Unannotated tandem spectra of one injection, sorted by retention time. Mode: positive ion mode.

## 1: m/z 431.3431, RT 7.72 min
311.294(999)
312.298(239)

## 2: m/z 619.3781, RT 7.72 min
157.101(836)
159.117(426)
163.117(324)
167.104(538)
171.123(510)
181.123(555)
183.113(285)
184.123(249)
187.111(301)
187.153(294)
197.127(253)
197.138(460)
198.136(256)
211.151(271)
223.144(457)
233.156(260)
255.173(999)
261.163(254)
265.199(427)
267.176(404)
289.199(301)
299.201(417)

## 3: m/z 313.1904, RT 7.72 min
275.080(999)
275.201(980)

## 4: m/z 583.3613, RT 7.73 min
159.115(110)
165.093(223)
173.135(193)
183.115(283)
187.153(123)
203.145(86)
207.138(74)
211.158(87)
221.135(88)
221.148(260)
221.159(226)
222.154(87)
223.145(116)
242.140(75)
249.154(79)
275.194(97)
277.193(88)
297.283(95)
446.339(80)
491.352(999)
492.363(375)
493.359(75)

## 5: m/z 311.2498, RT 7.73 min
269.210(728)
311.248(999)

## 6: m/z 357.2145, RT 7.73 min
181.157(88)
211.961(89)
245.221(98)
256.906(77)
268.305(164)
277.006(100)
296.303(82)
311.022(94)
311.035(146)
312.030(132)
315.198(104)
317.210(344)
318.249(196)
319.227(634)
320.257(999)
321.246(223)
321.265(109)
338.271(88)
338.344(129)
340.358(980)
341.363(118)
342.661(105)

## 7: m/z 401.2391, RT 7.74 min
283.263(999)
284.268(168)

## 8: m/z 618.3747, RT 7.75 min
160.084(491)
161.097(352)
163.108(803)
164.021(352)
167.107(999)
168.108(393)
179.149(878)
183.113(393)
185.128(401)
196.122(516)
207.141(369)
211.152(696)
221.157(647)
235.146(360)
249.158(639)
275.195(606)
299.207(630)
371.218(377)
379.190(581)
427.805(352)
475.382(467)
505.165(573)

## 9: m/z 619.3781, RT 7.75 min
161.097(262)
165.094(290)
167.096(343)
169.103(250)
171.118(285)
181.094(372)
183.119(389)
185.135(326)
199.151(610)
205.097(308)
233.158(244)
235.160(302)
255.174(575)
259.159(999)
261.172(337)
266.294(267)
273.188(273)
275.183(250)
365.249(383)
383.266(564)
389.005(413)
446.188(302)

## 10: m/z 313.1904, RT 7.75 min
153.884(557)
181.099(491)
190.012(491)
202.866(541)
228.899(672)
231.211(524)
233.857(966)
238.133(819)
239.236(955)
245.218(702)
255.093(672)
263.243(920)
263.254(653)
275.223(606)
276.164(524)
280.261(622)
280.280(999)
289.240(541)

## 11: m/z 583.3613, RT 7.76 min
159.118(159)
165.092(241)
166.092(108)
175.146(116)
185.136(111)
189.133(104)
191.115(90)
191.142(127)
211.116(137)
221.151(173)
221.160(298)
233.163(82)
235.156(93)
240.151(95)
276.250(106)
445.346(163)
446.337(289)
446.357(85)
447.347(214)
486.390(137)
491.354(999)
492.373(133)

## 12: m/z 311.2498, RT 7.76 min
227.911(587)
229.028(782)
239.084(463)
239.172(463)
240.932(422)
252.233(474)
254.248(391)
254.906(741)
268.292(381)
269.199(766)
269.210(620)
269.258(412)
269.979(391)
270.272(791)
270.285(999)
271.166(608)

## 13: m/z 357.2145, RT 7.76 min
268.297(124)
268.313(68)
277.036(47)
296.346(52)
310.355(41)
312.362(44)
313.024(63)
317.220(65)
318.230(58)
318.247(42)
319.230(44)
320.253(301)
321.260(44)
323.349(50)
324.351(44)
340.356(999)
341.363(224)
342.363(40)

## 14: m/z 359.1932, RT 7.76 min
268.298(312)
268.310(89)
269.303(112)
310.348(108)
318.228(112)
318.244(110)
319.226(100)
322.343(112)
340.358(999)
341.366(456)

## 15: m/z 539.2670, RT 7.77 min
191.999(453)
199.136(674)
213.193(348)
214.993(592)
217.161(476)
223.096(371)
257.048(337)
287.267(406)
303.200(674)
334.136(371)
356.281(348)
366.098(360)
376.711(882)
378.280(348)
457.207(371)
466.106(488)
484.378(534)
493.221(383)
497.280(500)
500.230(999)
502.430(348)
506.410(662)

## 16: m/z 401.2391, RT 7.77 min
283.263(999)
284.267(146)

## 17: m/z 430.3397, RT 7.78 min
311.295(999)
312.297(164)

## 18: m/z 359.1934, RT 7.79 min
268.301(187)
322.347(55)
340.357(999)
341.361(228)

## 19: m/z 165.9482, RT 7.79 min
165.062(25)
165.071(44)
165.120(19)
165.129(17)
165.137(6)
165.981(999)
166.030(5)
166.068(6)
166.075(6)
166.087(14)
166.106(8)
166.126(14)

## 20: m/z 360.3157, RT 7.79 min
268.302(982)
269.302(186)
323.352(82)
341.356(999)
341.370(633)

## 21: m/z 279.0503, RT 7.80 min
197.934(178)
201.046(389)
213.890(429)
236.174(999)
237.168(135)
238.979(416)
239.898(119)
240.878(152)
240.892(183)
240.969(126)
240.979(319)
241.885(425)

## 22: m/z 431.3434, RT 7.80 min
311.294(999)
312.298(209)

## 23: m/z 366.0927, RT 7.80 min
207.150(112)
243.104(254)
285.095(197)
324.328(999)
327.206(183)

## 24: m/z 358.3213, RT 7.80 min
268.301(75)
310.342(52)
322.348(107)
340.359(999)
341.363(166)

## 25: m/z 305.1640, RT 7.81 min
184.884(999)
184.897(210)
197.083(136)
198.185(93)
222.867(102)
225.911(686)
226.917(153)
232.124(102)
263.143(94)
263.154(142)
267.066(113)
267.085(98)
267.158(93)
268.113(153)

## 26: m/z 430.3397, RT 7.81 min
311.294(999)
312.298(184)

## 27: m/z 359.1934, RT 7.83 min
268.300(362)
268.316(104)
317.200(73)
318.240(106)
322.348(80)
340.358(999)
341.356(162)
341.374(113)

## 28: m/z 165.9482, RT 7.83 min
150.992(999)

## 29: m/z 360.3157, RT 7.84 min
268.303(999)
277.939(225)
302.223(164)
319.225(177)
321.143(161)
321.189(213)
321.254(161)
329.241(201)
334.385(189)
341.362(987)
342.245(253)
342.273(210)

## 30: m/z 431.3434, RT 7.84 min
311.295(999)
312.298(187)

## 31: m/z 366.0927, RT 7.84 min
243.090(138)
243.101(503)
285.109(136)
324.314(235)
324.327(999)

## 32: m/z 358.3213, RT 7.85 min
203.105(47)
226.063(47)
254.875(57)
268.297(191)
268.306(137)
269.293(68)
269.311(51)
296.320(53)
297.276(87)
310.348(65)
317.103(107)
317.123(146)
317.191(142)
317.218(101)
318.212(76)
318.250(65)
319.163(66)
320.222(65)
322.357(71)
340.359(999)
341.347(100)
341.365(259)

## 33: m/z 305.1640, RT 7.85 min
172.116(43)
181.126(80)
182.887(72)
184.887(999)
184.995(46)
187.142(68)
216.051(69)
221.058(49)
222.061(45)
225.912(465)
238.163(43)
247.887(45)
252.021(62)
254.202(74)
265.195(131)
265.209(85)
267.066(59)
267.098(89)
267.190(43)
268.295(43)
274.107(85)

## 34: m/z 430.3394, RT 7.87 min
311.295(999)
312.299(171)

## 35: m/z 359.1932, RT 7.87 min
268.299(544)
317.211(296)
320.256(273)
322.349(314)
340.356(999)

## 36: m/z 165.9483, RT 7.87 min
165.046(5)
165.064(35)
165.071(28)
165.094(6)
165.124(30)
165.138(13)
165.982(999)
166.069(8)
166.082(8)

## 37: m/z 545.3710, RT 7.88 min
446.355(999)
447.359(248)
448.355(269)
449.357(49)
486.388(523)
487.391(155)
488.388(191)

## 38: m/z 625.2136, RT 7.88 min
222.160(395)
283.259(479)
283.274(284)
465.086(291)
473.221(278)
483.269(284)
551.241(392)
552.228(808)
552.249(579)
553.251(992)
554.249(298)
565.253(333)
566.263(305)
579.257(409)
579.277(343)
580.266(999)
581.268(866)
581.288(477)
582.272(583)
582.293(770)
583.288(369)
587.260(375)

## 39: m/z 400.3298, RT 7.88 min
283.264(999)
284.273(151)
296.297(61)
311.296(341)
312.304(87)

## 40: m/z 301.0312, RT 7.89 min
161.132(372)
172.865(356)
204.134(333)
214.055(325)
221.889(364)
240.134(310)
255.168(403)
259.163(999)
260.946(364)
262.178(317)
263.114(379)
263.180(325)

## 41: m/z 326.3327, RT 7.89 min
243.885(999)
244.886(102)
245.882(314)
281.165(193)
285.103(286)
296.190(133)

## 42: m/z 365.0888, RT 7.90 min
209.137(542)
211.146(274)
214.118(379)
227.140(366)
256.172(359)
269.155(294)
281.158(268)
282.026(437)
285.100(559)
285.116(674)
286.904(836)
303.222(328)
306.247(346)
323.056(490)
324.316(325)
324.327(465)
325.120(424)
325.216(999)
336.343(359)
347.201(385)
349.261(490)
351.151(333)

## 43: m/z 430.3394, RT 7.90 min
310.311(143)
311.295(999)
312.299(191)

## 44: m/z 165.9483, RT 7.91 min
163.920(999)

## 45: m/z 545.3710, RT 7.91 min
446.355(999)
447.362(244)
448.354(282)
449.357(75)
486.389(671)
487.391(133)
488.387(151)

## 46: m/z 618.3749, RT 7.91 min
157.101(609)
159.116(309)
167.105(206)
171.116(393)
173.133(321)
181.120(347)
183.118(308)
185.133(327)
195.116(257)
197.132(577)
199.148(202)
209.132(375)
211.152(225)
215.142(345)
221.131(201)
221.152(356)
223.147(264)
225.150(338)
233.153(999)
234.158(238)
237.165(250)
255.174(756)

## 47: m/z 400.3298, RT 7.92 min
283.263(999)
284.264(157)
311.296(160)
311.316(44)
312.300(54)

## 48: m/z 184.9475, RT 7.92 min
153.044(999)
154.056(584)
166.199(584)
169.065(560)

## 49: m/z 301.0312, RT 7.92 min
191.190(205)
207.144(327)
212.238(131)
213.171(244)
217.886(189)
259.169(999)
259.182(131)
260.170(198)
260.953(128)
261.120(374)
263.247(131)
282.239(313)
283.216(131)
283.273(152)

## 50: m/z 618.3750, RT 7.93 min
157.101(433)
159.116(270)
160.089(238)
169.103(274)
173.130(207)
181.122(405)
195.117(270)
197.132(526)
207.120(201)
209.133(406)
211.150(318)
215.144(207)
221.157(317)
223.147(208)
225.148(220)
227.140(238)
233.153(999)
235.155(321)
247.165(226)
249.165(322)
255.175(566)
299.201(269)

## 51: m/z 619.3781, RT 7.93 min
157.102(461)
160.085(255)
169.100(286)
171.115(466)
173.133(227)
181.122(368)
185.135(399)
197.134(648)
207.117(303)
207.137(327)
211.149(523)
215.142(311)
221.152(433)
223.150(297)
233.153(999)
233.165(261)
234.161(231)
235.148(329)
237.168(292)
241.161(237)
255.174(765)
261.167(298)

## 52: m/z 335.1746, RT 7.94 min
165.123(531)
165.134(250)
166.135(117)
254.856(102)
279.198(240)
289.236(102)
289.250(259)
297.296(148)
311.197(85)
317.249(999)
317.270(102)
318.252(206)
321.247(95)
321.307(177)
335.173(144)

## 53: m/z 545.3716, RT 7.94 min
378.297(56)
410.384(68)
446.356(999)
447.366(290)
448.351(210)
448.367(157)
449.364(70)
486.387(714)
487.389(127)
487.411(99)
488.384(166)
488.404(78)
489.390(78)

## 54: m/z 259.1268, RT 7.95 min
157.101(158)
171.084(135)
178.961(116)
181.061(113)
181.071(257)
182.070(124)
191.018(90)
199.140(119)
213.086(166)
213.164(999)
219.032(200)
219.995(275)
220.105(155)
220.195(184)
221.125(144)
221.153(133)
221.989(150)
230.247(223)
241.157(209)
241.199(113)

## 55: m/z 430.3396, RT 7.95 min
311.294(999)
312.298(139)

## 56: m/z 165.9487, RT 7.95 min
165.070(88)
165.091(8)
165.131(22)
165.143(6)
165.982(999)
166.082(14)
166.119(18)

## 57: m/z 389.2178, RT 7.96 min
150.036(460)
184.076(901)
184.892(333)
191.914(284)
198.087(284)
211.055(313)
222.068(362)
259.172(323)
269.832(284)
276.139(323)
296.331(451)
310.126(568)
311.124(607)
311.137(695)
316.217(999)
333.174(382)
347.145(372)
347.220(431)
348.284(441)
349.164(352)
372.292(539)
385.752(333)

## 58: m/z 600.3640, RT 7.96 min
157.103(83)
177.117(50)
181.121(89)
185.132(107)
197.128(122)
215.119(185)
215.129(686)
234.162(67)
239.176(42)
275.191(58)
284.222(47)
287.210(60)
300.202(65)
305.202(54)
311.295(999)
312.300(249)
377.288(58)
378.986(65)
541.333(51)
567.346(49)
571.396(47)
572.475(72)

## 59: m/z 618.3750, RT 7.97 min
157.099(357)
158.107(249)
159.115(477)
160.085(350)
167.106(299)
171.116(324)
173.134(454)
179.150(256)
181.124(291)
183.118(365)
186.140(286)
197.134(999)
199.144(450)
211.154(256)
221.164(279)
223.149(477)
233.154(942)
235.148(337)
247.155(447)
249.158(241)
255.166(275)
255.181(440)

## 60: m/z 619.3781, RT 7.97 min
157.101(819)
158.102(305)
159.115(414)
169.104(391)
171.109(388)
171.120(387)
173.134(313)
181.125(354)
197.135(780)
199.151(454)
209.134(562)
211.161(652)
223.152(380)
233.152(627)
236.154(310)
246.157(362)
249.164(456)
255.175(999)
263.176(349)
273.181(414)
287.202(373)
299.206(393)

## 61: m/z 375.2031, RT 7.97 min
156.174(241)
185.131(214)
187.014(236)
225.128(230)
255.236(864)
256.235(307)
280.274(471)
295.132(236)
308.344(312)
317.236(290)
322.281(999)
324.293(219)
332.667(329)
334.183(236)
335.223(237)
337.107(422)
337.210(241)
343.254(236)
358.237(411)
358.258(855)
359.267(367)
365.796(520)

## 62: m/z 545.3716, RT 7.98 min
184.072(40)
378.298(74)
410.382(111)
446.355(999)
447.344(77)
447.355(134)
447.370(97)
448.356(488)
486.387(497)
487.391(215)
488.379(115)
488.393(148)
545.365(44)

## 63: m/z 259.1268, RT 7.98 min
176.148(354)
178.962(316)
190.015(348)
199.142(227)
216.044(221)
217.161(425)
219.056(315)
219.099(232)
219.990(411)
220.080(199)
230.252(543)
240.227(343)
244.216(210)
245.224(227)
245.240(337)
259.128(999)

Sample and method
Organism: Zostera marina
Preparation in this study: Extracts dissolved in MeOH:water 1:1 at 1 mg/mL, 1 uL injected on Acquity UPLC HSS T3 C18 column, water/acetonitrile formic acid gradient, Xevo G2-XS QTOF, DDA MS/MS.
Sample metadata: method: UPLC-QTOF DDA MS/MS, 1 uL injection; extract: surface-free whole leaf, methanol ASE; material: leaf
Data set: Zostera 171106 CDWpeak 150-1200mz
Keywords: seagrass
